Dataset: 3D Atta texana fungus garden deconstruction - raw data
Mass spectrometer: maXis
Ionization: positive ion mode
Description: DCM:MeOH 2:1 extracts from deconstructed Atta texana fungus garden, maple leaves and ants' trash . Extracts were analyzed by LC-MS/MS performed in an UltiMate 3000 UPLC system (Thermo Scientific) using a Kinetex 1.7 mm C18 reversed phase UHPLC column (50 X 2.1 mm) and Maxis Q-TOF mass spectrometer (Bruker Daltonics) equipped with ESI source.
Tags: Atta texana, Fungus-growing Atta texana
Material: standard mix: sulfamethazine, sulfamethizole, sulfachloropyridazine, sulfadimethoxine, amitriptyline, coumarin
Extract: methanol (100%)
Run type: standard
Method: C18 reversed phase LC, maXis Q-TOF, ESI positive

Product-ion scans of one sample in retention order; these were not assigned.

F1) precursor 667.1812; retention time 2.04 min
peak_mz	167.0539	225.0432	285.0111	299.0569	343.0086	344.9852	355.0682	359.0285	360.0268	361.0260	362.0229	540.0104	622.0297	623.0339
abundance	96	70	47	47	38	53	112	76	57	54	50	35	1000	170

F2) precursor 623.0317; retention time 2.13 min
peak_mz	289.9428	331.9520	351.9594	393.9677	413.9753	415.9710	455.9864	457.9837	475.9935	477.9880	540.0057	541.0073	558.0169	623.0319
abundance	67	106	77	206	145	131	186	73	211	381	980	118	346	1000

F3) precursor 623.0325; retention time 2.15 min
peak_mz	289.9409	331.9517	351.9589	393.9696	413.9763	415.9720	455.9876	457.9839	475.9946	477.9890	540.0058	541.0085	558.0156	623.0322
abundance	61	108	79	218	135	128	193	62	210	377	1000	114	324	953

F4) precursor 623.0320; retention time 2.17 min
peak_mz	289.9420	331.9523	351.9587	393.9698	413.9753	415.9722	455.9869	457.9833	475.9946	477.9884	540.0061	541.0101	558.0167	623.0326
abundance	74	102	75	211	164	123	185	62	237	403	948	116	330	1000

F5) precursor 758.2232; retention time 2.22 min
peak_mz	167.0533	225.0398	226.0395	239.0916	240.0985	299.0600	300.0608	301.0602	355.0682	356.0646	359.0255	360.0297	415.0304	417.0327
abundance	391	421	116	297	115	1000	203	179	338	107	508	196	193	133

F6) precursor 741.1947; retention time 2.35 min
peak_mz	167.0533	225.0419	239.0952	240.0942	281.0514	299.0586	300.0602	301.0488	301.0693	344.9767	345.9776	359.0283	415.0246	622.0334
abundance	500	214	210	106	102	1000	400	146	105	183	99	495	196	266

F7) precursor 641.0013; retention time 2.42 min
peak_mz	370.8853	373.9767	393.7578	393.9761	453.0586	467.3045	482.9183	540.0060	556.7375	562.0215	581.2407	602.0230	604.0098
abundance	117	179	123	130	123	140	151	170	119	138	117	1000	143

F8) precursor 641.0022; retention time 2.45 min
peak_mz	147.1116	227.1295	237.0960	249.0368	339.2054	359.0139	380.0976	394.0689	455.9858	478.2013	535.9290	578.9691	602.0215	622.0143
abundance	238	260	282	204	226	335	241	179	210	207	210	201	1000	191

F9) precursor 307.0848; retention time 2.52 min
peak_mz	96.0669	120.0429	122.0683	123.0755	124.0838	136.0370	148.0478	184.0044	186.0320	204.0409	213.1110	241.1065	242.1115	307.0830
abundance	125	368	106	253	407	200	345	730	261	1000	132	619	121	725

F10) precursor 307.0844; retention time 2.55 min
peak_mz	108.0429	120.0415	122.0649	123.0766	124.0837	136.0365	148.0488	184.0049	204.0409	205.0472	213.1118	241.1055	242.1128	307.0830
abundance	129	190	94	342	558	160	191	446	1000	104	148	640	102	646

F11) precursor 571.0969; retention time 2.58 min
peak_mz	226.0234	293.0111	301.0712	302.0741	303.0693
abundance	39	188	1000	173	34

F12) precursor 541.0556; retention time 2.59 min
peak_mz	108.0417	116.0248	156.0086	157.0122	158.0047	271.0294	272.0317	273.0257
abundance	104	35	1000	71	34	555	61	40

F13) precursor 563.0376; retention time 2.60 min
peak_mz	108.0411	156.0078	271.0272	293.0121	294.0127	295.0071	344.9978	363.0093
abundance	32	88	48	1000	117	82	41	125

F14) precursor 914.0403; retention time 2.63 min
peak_mz	163.0588	223.0668	236.0611	293.0134	294.0142	295.0051	295.1094	314.9939	441.9271	516.9669	571.0537	622.0413	644.0143	673.0060
abundance	55	73	57	1000	69	175	54	87	58	54	55	74	104	57

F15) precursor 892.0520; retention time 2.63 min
peak_mz	156.0119	157.0124	167.0534	222.8894	223.0918	239.0927	271.0282	273.0297	273.1445	314.9891	589.9203	622.0283	623.0408	644.0103
abundance	239	55	58	47	53	132	616	97	50	52	47	1000	77	63

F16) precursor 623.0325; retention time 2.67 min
peak_mz	289.9420	331.9527	351.9583	393.9695	413.9765	415.9710	455.9861	457.9828	475.9927	477.9888	540.0060	541.0083	558.0159	623.0322
abundance	63	108	78	230	132	109	175	52	231	327	1000	103	297	988

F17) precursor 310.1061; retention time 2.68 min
peak_mz	182.0576	210.0508	210.0881	238.0838	239.0872	282.0752	283.0804	310.1049
abundance	40	145	51	1000	145	257	40	335

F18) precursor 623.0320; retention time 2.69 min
peak_mz	289.9425	331.9521	351.9589	393.9691	413.9762	415.9716	455.9866	457.9830	475.9919	477.9878	540.0051	541.0093	558.0168	623.0315
abundance	68	95	86	194	148	131	154	57	197	370	1000	109	306	961

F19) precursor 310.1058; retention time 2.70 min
peak_mz	182.0571	210.0513	210.0890	238.0841	239.0862	282.0719	283.0764	310.1045
abundance	72	129	79	1000	148	190	41	341

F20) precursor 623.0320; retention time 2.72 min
peak_mz	289.9408	331.9526	351.9594	353.9532	393.9694	413.9755	415.9699	455.9865	475.9954	477.9889	540.0063	541.0094	558.0182	623.0323
abundance	61	119	65	49	204	150	157	187	230	384	1000	132	342	988

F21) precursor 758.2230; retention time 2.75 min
peak_mz	149.0412	167.0526	225.0418	239.0925	281.0524	285.0063	299.0589	300.0626	301.0562	355.0669	359.0273	360.0288	415.0329	429.0865
abundance	143	376	322	558	134	166	1000	266	113	239	458	251	172	192

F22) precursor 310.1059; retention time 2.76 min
peak_mz	182.0572	210.0528	210.0869	211.0556	228.0646	238.0838	239.0875	282.0736	283.0774	310.1052
abundance	90	405	195	38	42	1000	133	955	229	505

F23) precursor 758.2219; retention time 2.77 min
peak_mz	167.0524	225.0379	239.0939	240.0906	281.0502	299.0592	300.0602	355.0672	359.0269	360.0289	415.0333	417.0307	429.0869	503.1047
abundance	401	158	460	167	169	1000	426	265	601	167	275	189	138	142

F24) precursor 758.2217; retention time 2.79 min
peak_mz	167.0534	225.0407	239.0939	281.0494	299.0601	300.0576	355.0673	359.0250	360.0292	361.0224	415.0356	416.0362	429.0856	503.1110
abundance	577	280	514	165	1000	183	464	703	158	164	271	192	153	141

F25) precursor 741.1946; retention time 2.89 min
peak_mz	149.0403	167.0520	168.0552	221.0833	225.0420	239.0946	285.0017	299.0604	300.0644	341.0157	355.0686	359.0247	415.0372	416.0433
abundance	107	301	119	99	285	146	117	1000	257	99	227	311	189	141

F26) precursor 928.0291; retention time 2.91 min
peak_mz	307.0005	308.0024	308.9953	358.9889	376.9991	379.0029	606.9810	608.0045	608.9756	624.9922	625.9951	626.9887	627.9883	644.0103
abundance	1000	77	329	107	180	106	172	49	69	356	101	355	76	122

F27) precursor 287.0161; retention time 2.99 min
peak_mz	103.0736	108.0419	109.0460	110.0555	111.0779	130.0154	130.0699	155.9717	156.0093	157.0121	158.0036	240.2279	243.9195	257.1112
abundance	67	1000	169	147	112	57	69	51	629	90	53	67	62	51

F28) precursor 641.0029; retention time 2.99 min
peak_mz	250.1177	269.1113	291.1106	333.1474	365.1235	393.0207	429.0763	470.0911	540.9265	581.2470	602.0251	603.0341	622.0342	637.9829
abundance	125	138	121	150	136	123	142	144	129	123	1000	184	203	195

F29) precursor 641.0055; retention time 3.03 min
peak_mz	128.9520	250.1458	275.1560	343.0375	366.9250	391.0448	416.9430	417.2141	441.0341	540.0100	602.0261	603.0372	616.1566	622.0226
abundance	152	124	143	141	118	120	137	117	113	199	1000	169	115	169

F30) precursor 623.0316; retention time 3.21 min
peak_mz	289.9413	331.9521	351.9585	393.9693	413.9760	415.9717	455.9858	457.9821	475.9932	477.9882	540.0057	541.0078	558.0160	623.0317
abundance	73	130	100	229	134	127	200	71	258	425	1000	146	347	980

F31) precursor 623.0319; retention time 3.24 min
peak_mz	289.9401	331.9513	351.9582	393.9689	413.9751	415.9717	455.9864	457.9824	475.9920	477.9877	540.0057	541.0071	558.0160	623.0309
abundance	67	124	95	234	144	158	236	63	236	380	1000	124	362	921

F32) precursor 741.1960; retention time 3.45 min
peak_mz	149.0438	167.0534	225.0403	239.0940	281.0466	299.0588	300.0593	341.0151	344.9733	355.0649	359.0269	360.0263	415.0369	429.0865
abundance	131	224	144	335	125	1000	147	127	184	136	481	215	198	126

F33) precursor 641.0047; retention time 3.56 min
peak_mz	169.0963	213.0219	237.0201	303.8505	326.2234	329.1235	356.0417	372.1917	406.2045	515.2112	528.2101	541.0167	602.0280	622.0253
abundance	238	149	222	170	149	141	177	154	141	167	212	243	1000	217

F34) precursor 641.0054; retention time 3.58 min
peak_mz	217.1261	238.0768	331.9415	391.0034	410.0568	420.1653	532.9390	582.0073	595.1846	602.0244	603.0205	641.0074
abundance	107	107	166	162	103	107	107	131	139	1000	151	225

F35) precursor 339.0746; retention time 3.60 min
peak_mz	108.0428	120.0403	125.0529	126.0662	136.0356	148.0500	154.0592	155.0654	156.0736	157.0452	184.0038	201.0508	273.0975	339.0750
abundance	129	218	86	76	161	110	927	715	1000	170	416	146	294	498

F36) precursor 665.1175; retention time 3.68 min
peak_mz	217.1285	239.0882	267.0008	311.0804	333.0644	335.0688	355.0437	356.0468	357.0437	359.0254	385.0494	403.0603	622.0330	645.1277
abundance	47	47	38	66	103	39	1000	158	52	53	80	57	93	39

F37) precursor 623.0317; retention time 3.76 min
peak_mz	289.9413	331.9524	351.9590	393.9695	413.9752	415.9720	455.9873	457.9829	475.9937	477.9890	540.0056	541.0073	558.0167	623.0318
abundance	74	107	81	254	167	127	207	69	239	393	1000	120	357	912

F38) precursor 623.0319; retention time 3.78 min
peak_mz	289.9418	331.9516	351.9599	393.9688	413.9742	415.9713	455.9865	457.9832	475.9935	477.9881	540.0056	541.0056	558.0173	623.0313
abundance	69	92	67	200	128	143	177	55	174	367	935	101	331	1000

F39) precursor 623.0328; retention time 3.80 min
peak_mz	290.9266	331.9518	351.9584	393.9688	413.9756	415.9711	455.9861	457.9811	475.9922	477.9884	540.0057	541.0066	558.0157	623.0317
abundance	59	102	75	221	142	147	195	67	233	373	1000	106	299	861

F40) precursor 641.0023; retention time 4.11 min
peak_mz	179.1112	212.0099	279.9102	299.0699	321.1153	322.1477	347.0064	435.2736	487.8439	518.0105	540.0112	602.0195	603.0349	623.0273
abundance	180	237	157	198	195	166	169	192	198	266	225	1000	234	186

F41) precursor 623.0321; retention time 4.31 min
peak_mz	289.9403	331.9525	351.9598	393.9693	413.9760	415.9721	455.9876	457.9844	475.9942	477.9889	540.0068	541.0105	558.0182	623.0347
abundance	66	123	84	203	141	153	186	59	206	394	1000	126	337	994

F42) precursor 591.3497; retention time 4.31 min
peak_mz	191.0822	233.1301	234.1343	278.1880	279.1920
abundance	31	237	32	1000	203

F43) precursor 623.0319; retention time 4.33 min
peak_mz	289.9421	331.9541	351.9586	393.9698	413.9773	415.9720	455.9860	457.9810	475.9934	477.9881	540.0051	541.0078	558.0162	623.0317
abundance	53	111	93	159	108	125	182	53	214	359	955	125	312	1000

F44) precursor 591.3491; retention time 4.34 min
peak_mz	191.0860	233.1315	234.1326	278.1882	279.1923
abundance	32	200	66	1000	218

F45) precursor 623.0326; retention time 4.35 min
peak_mz	289.9417	331.9534	351.9571	393.9677	413.9761	415.9702	455.9864	457.9833	475.9928	477.9886	540.0059	541.0067	558.0162	623.0318
abundance	69	126	86	226	142	148	221	77	229	382	1000	129	321	969

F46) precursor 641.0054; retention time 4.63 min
peak_mz	160.0020	176.9992	187.0230	201.0429	291.0257	315.0780	353.0493	370.0029	460.1415	505.9662	531.9762	555.2320	602.0167	641.0135
abundance	161	138	171	143	205	146	148	171	197	177	161	151	1000	327

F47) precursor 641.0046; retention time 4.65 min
peak_mz	99.9872	155.0704	357.1619	366.9772	480.1875	484.4240	493.0273	568.1581	582.0208	602.0276	619.9644
abundance	192	176	195	155	173	160	179	157	307	1000	189

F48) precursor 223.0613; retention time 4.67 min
peak_mz	107.0435	140.9818	152.9876	160.0735	163.1213	164.0198	190.9984	191.9947	196.9703	201.1570	207.0337	209.0213	210.0064	215.0524
abundance	288	228	316	276	384	252	736	240	284	276	1000	560	404	280

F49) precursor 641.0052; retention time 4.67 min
peak_mz	134.0653	217.0493	252.1434	267.1019	307.0941	354.9745	356.9996	436.9962	444.1255	462.8810	489.0217	513.3457	602.0120	602.0338
abundance	346	436	397	404	436	353	397	417	340	353	340	404	917	1000

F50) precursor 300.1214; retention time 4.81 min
peak_mz	184.1093	212.1049	268.0946	269.0979	286.1056	287.1092
abundance	37	99	1000	175	233	39

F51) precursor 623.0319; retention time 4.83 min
peak_mz	289.9411	322.1035	331.9521	351.9587	393.9687	413.9743	415.9711	455.9871	475.9917	477.9893	540.0056	541.0086	558.0154	623.0328
abundance	55	227	113	78	210	127	115	176	213	323	972	126	329	1000

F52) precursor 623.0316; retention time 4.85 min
peak_mz	289.9414	331.9516	351.9590	393.9687	413.9756	415.9716	455.9859	457.9807	475.9932	477.9887	540.0050	541.0086	558.0149	623.0326
abundance	74	127	73	217	146	132	216	72	229	413	1000	118	333	956

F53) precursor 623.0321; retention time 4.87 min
peak_mz	289.9417	331.9531	351.9589	393.9699	413.9758	415.9706	455.9875	457.9826	475.9941	477.9889	540.0050	541.0085	558.0165	623.0312
abundance	82	111	87	223	146	146	185	66	249	373	1000	120	334	939

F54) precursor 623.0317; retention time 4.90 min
peak_mz	289.9413	331.9523	351.9589	393.9684	413.9742	415.9707	455.9859	457.9842	475.9923	477.9873	540.0054	541.0103	558.0153	623.0309
abundance	70	107	83	219	154	134	185	64	210	354	1000	107	341	948

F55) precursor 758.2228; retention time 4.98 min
peak_mz	149.0459	167.0529	239.0933	281.0483	299.0616	300.0620	341.0232	344.9775	355.0699	356.0689	359.0252	415.0448	416.0394	429.0912
abundance	127	455	384	114	1000	128	166	174	128	126	274	169	128	228

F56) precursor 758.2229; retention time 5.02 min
peak_mz	167.0511	225.0415	239.0919	299.0605	300.0579	301.0650	355.0686	356.0660	359.0297	360.0271	361.0411	415.0323	416.0438	503.1124
abundance	258	560	376	1000	272	223	468	248	375	189	191	266	183	187

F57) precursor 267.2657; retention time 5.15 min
peak_mz	124.9894	136.0598	180.0794	182.0960	183.0128	184.1101	185.1111	202.1060	212.1057	213.1093	214.1118	231.0957	240.0997	263.0090
abundance	87	184	97	156	87	861	166	83	1000	130	84	96	176	87

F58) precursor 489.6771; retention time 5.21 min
peak_mz	268.0952	286.1057	314.0855	319.0944	328.1004	333.1106	334.1010	342.1158	343.1191	354.1255	388.1050	489.6774
abundance	138	46	110	93	353	414	43	1000	89	38	57	107

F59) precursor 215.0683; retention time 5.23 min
peak_mz	107.0808	121.0168	126.0537	132.0795	154.1455	174.9796	175.0683	188.1079	190.0789	194.9429	197.0200	212.1066	213.1080	213.1524
abundance	271	328	215	195	215	252	268	348	517	202	202	1000	242	219

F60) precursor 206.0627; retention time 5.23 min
peak_mz	108.0889	115.9955	122.0652	137.0952	144.0515	147.0989	168.9986	190.0720
abundance	663	700	663	788	725	1000	712	712

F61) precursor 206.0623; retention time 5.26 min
peak_mz	105.0714	108.0550	124.0861	134.0794	140.9778	145.0738	149.0518	149.0957	184.1096	188.1220	204.1325
abundance	391	453	373	428	503	348	335	516	1000	373	410

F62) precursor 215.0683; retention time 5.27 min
peak_mz	109.0878	120.0824	123.0405	132.0268	139.0246	139.1272	140.0660	140.9111	147.0912	162.9050	169.9510	187.1167	196.0796	212.1043
abundance	287	348	275	254	340	303	479	254	336	258	262	299	287	1000

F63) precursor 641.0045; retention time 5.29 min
peak_mz	209.0334	251.0760	254.1508	256.2563	276.8622	334.2016	336.1176	337.1318	352.9339	570.1092	602.0173	603.0587	638.2979	640.9980
abundance	257	270	311	278	241	257	855	299	245	278	1000	270	307	469

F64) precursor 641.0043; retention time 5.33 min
peak_mz	192.9734	197.0449	216.1052	339.0767	345.1831	498.1544	602.0246	603.0200
abundance	359	277	241	241	241	286	1000	386

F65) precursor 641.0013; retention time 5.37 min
peak_mz	127.0713	168.0150	189.1293	217.1203	222.9528	248.9684	274.0136	365.0194	377.1425	435.0860	438.1702	467.0104	539.4158	602.0241
abundance	300	233	254	254	279	254	296	271	242	250	304	238	308	1000

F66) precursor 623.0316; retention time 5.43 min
peak_mz	289.9403	331.9529	351.9589	393.9693	413.9749	415.9719	455.9865	457.9839	475.9944	477.9888	540.0054	541.0082	558.0176	623.0314
abundance	71	136	91	229	163	133	200	66	250	406	1000	101	321	837

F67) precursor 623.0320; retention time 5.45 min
peak_mz	289.9418	331.9519	351.9581	393.9697	413.9757	415.9722	455.9868	457.9814	475.9930	477.9887	540.0060	541.0076	558.0157	623.0320
abundance	80	101	95	266	148	144	207	69	241	364	1000	104	303	845

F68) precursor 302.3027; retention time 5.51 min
peak_mz	102.0922	105.0677	106.0819	107.0831	115.0552	157.1010	159.1106	183.0764	220.0181	240.2320	284.0829	284.2939	285.3017	302.3033
abundance	52	38	136	44	44	41	40	44	37	39	37	238	59	1000

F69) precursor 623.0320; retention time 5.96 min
peak_mz	289.9413	331.9523	351.9594	393.9691	413.9762	415.9720	455.9854	457.9823	475.9929	477.9886	540.0059	541.0079	558.0168	623.0314
abundance	82	142	92	240	154	140	216	61	259	414	1000	129	315	833

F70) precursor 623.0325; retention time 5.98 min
peak_mz	289.9417	331.9512	351.9569	393.9696	413.9754	415.9714	455.9860	457.9813	475.9924	477.9879	540.0052	541.0100	558.0155	623.0314
abundance	77	104	98	236	145	135	195	59	243	368	1000	97	337	807

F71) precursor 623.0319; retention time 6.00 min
peak_mz	289.9418	331.9527	351.9586	393.9696	413.9773	415.9721	455.9870	457.9837	475.9925	477.9893	540.0052	541.0096	558.0171	623.0329
abundance	75	115	104	250	131	134	233	82	223	375	1000	121	327	958

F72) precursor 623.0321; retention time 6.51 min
peak_mz	289.9415	331.9524	333.9489	351.9606	393.9700	413.9756	415.9721	455.9863	475.9924	477.9883	540.0050	541.0084	558.0148	623.0317
abundance	59	134	57	84	207	159	141	225	207	382	1000	108	331	901

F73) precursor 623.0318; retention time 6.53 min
peak_mz	289.9405	331.9516	351.9575	393.9693	413.9767	415.9727	455.9854	457.9825	475.9920	477.9886	540.0060	541.0076	558.0161	623.0319
abundance	71	147	97	253	167	172	188	80	244	430	1000	114	366	984

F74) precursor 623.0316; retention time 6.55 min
peak_mz	289.9424	331.9530	351.9587	393.9700	413.9760	415.9711	455.9874	457.9842	475.9925	477.9877	540.0059	541.0097	558.0162	623.0312
abundance	72	135	108	259	158	161	187	68	221	396	1000	105	331	932

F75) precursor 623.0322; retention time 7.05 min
peak_mz	289.9421	331.9532	351.9584	393.9695	413.9750	415.9721	455.9861	457.9815	475.9921	477.9883	540.0059	541.0102	558.0174	623.0314
abundance	68	119	105	235	186	151	232	87	261	401	1000	110	367	975

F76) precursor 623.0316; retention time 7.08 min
peak_mz	289.9424	331.9522	351.9579	393.9689	413.9756	415.9713	455.9853	457.9801	475.9915	477.9875	540.0056	541.0082	558.0150	623.0305
abundance	55	132	91	248	149	154	182	66	246	382	1000	109	344	882

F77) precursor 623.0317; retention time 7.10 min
peak_mz	289.9420	331.9511	351.9596	393.9691	413.9745	415.9719	455.9866	457.9820	475.9922	477.9886	540.0055	541.0082	558.0154	623.0314
abundance	76	139	63	254	209	152	229	66	266	424	1000	115	300	818

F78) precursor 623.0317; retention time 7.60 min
peak_mz	289.9407	331.9518	351.9569	393.9697	413.9760	415.9720	455.9840	457.9836	475.9928	477.9882	540.0057	541.0104	558.0157	623.0313
abundance	104	128	79	276	174	122	194	74	265	456	1000	114	345	882

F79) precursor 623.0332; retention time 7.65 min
peak_mz	289.9444	331.9534	351.9582	393.9705	413.9758	415.9691	455.9858	457.9828	475.9938	477.9873	540.0047	541.0070	558.0164	623.0319
abundance	81	120	90	202	157	137	207	71	283	398	1000	138	372	858

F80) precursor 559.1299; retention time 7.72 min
peak_mz	223.0605	225.0476	226.0402	227.0371	283.0417	285.0062	286.0129	287.0014	299.0526	300.0627	301.0551	305.0157	357.0833	559.1309
abundance	108	178	101	242	104	175	106	104	153	175	174	165	103	1000

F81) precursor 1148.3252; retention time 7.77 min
peak_mz	223.0611	297.0820	299.0601	300.0588	355.0668	356.0670	357.0656	359.0271	371.0999	372.1044	373.1006	374.0842	429.0922	445.1174
abundance	236	246	341	286	758	281	293	333	1000	333	237	174	568	346

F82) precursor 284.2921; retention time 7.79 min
peak_mz	97.0910	102.0878	109.0735	111.0724	131.0639	163.0734	172.0814	172.1724	214.0919	256.2598	284.2913
abundance	51	126	46	67	52	71	66	59	46	56	1000

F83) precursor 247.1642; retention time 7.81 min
peak_mz	120.0752	121.1040	124.0844	124.1070	125.0877	148.0841	149.0886	165.1088	167.0647	188.0672	191.0860
abundance	58	74	1000	72	82	85	144	80	61	55	62

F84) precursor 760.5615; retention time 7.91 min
peak_mz	167.0511	184.0702	185.0712	195.0016	225.0507	226.0420	239.0911	272.2604	299.0620	300.0590	304.0262	355.0670	359.0285	503.1132
abundance	76	1000	43	43	61	39	198	52	163	90	42	34	81	41

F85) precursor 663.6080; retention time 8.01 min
peak_mz	109.0986	121.0979	133.0979	135.1120	161.1307	189.1602	191.1767	203.1768	205.1931	215.1765	217.1930	269.2241	407.3651	622.0249
abundance	295	245	207	227	300	617	1000	544	266	399	238	225	355	506

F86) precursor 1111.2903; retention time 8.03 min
peak_mz	167.0517	225.0401	226.0399	239.0940	240.0892	285.0172	299.0594	300.0633	355.0677	356.0626	357.0623	359.0278	360.0267	429.0854
abundance	329	465	177	934	161	198	716	251	1000	203	219	528	176	657

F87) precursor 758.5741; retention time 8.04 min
peak_mz	167.0549	184.0700	185.0751	221.0857	225.0458	239.0912	240.0960	281.0517	299.0623	300.0645	355.0681	359.0270	415.0402	416.0316
abundance	44	1000	66	39	75	148	38	34	110	66	69	80	56	46

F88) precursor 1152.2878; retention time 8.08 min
peak_mz	299.0551	355.0688	356.0685	357.0656	358.0649	359.0236	360.0342	371.0977	372.0974	373.0935	429.0907	431.0876	432.0859	1152.2919
abundance	382	1000	600	744	345	382	324	526	530	548	417	712	268	900

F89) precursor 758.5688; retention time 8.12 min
peak_mz	167.0531	184.0708	185.0750	194.9993	225.0458	239.0922	299.0583	300.0685	301.0550	344.9774	355.0679	359.0255	429.0788	503.1025
abundance	47	1000	59	42	41	104	155	38	79	49	64	63	39	42

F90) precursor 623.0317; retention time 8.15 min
peak_mz	289.9435	331.9523	351.9580	393.9704	413.9756	415.9705	455.9859	457.9868	475.9945	477.9888	540.0060	541.0067	558.0158	623.0331
abundance	73	167	83	229	146	164	234	68	253	450	1000	127	378	970

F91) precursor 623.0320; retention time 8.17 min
peak_mz	289.9420	331.9525	351.9583	393.9706	413.9754	415.9714	455.9884	457.9816	475.9918	477.9883	540.0056	541.0095	558.0170	623.0310
abundance	81	134	88	255	165	164	203	86	248	425	1000	113	348	955
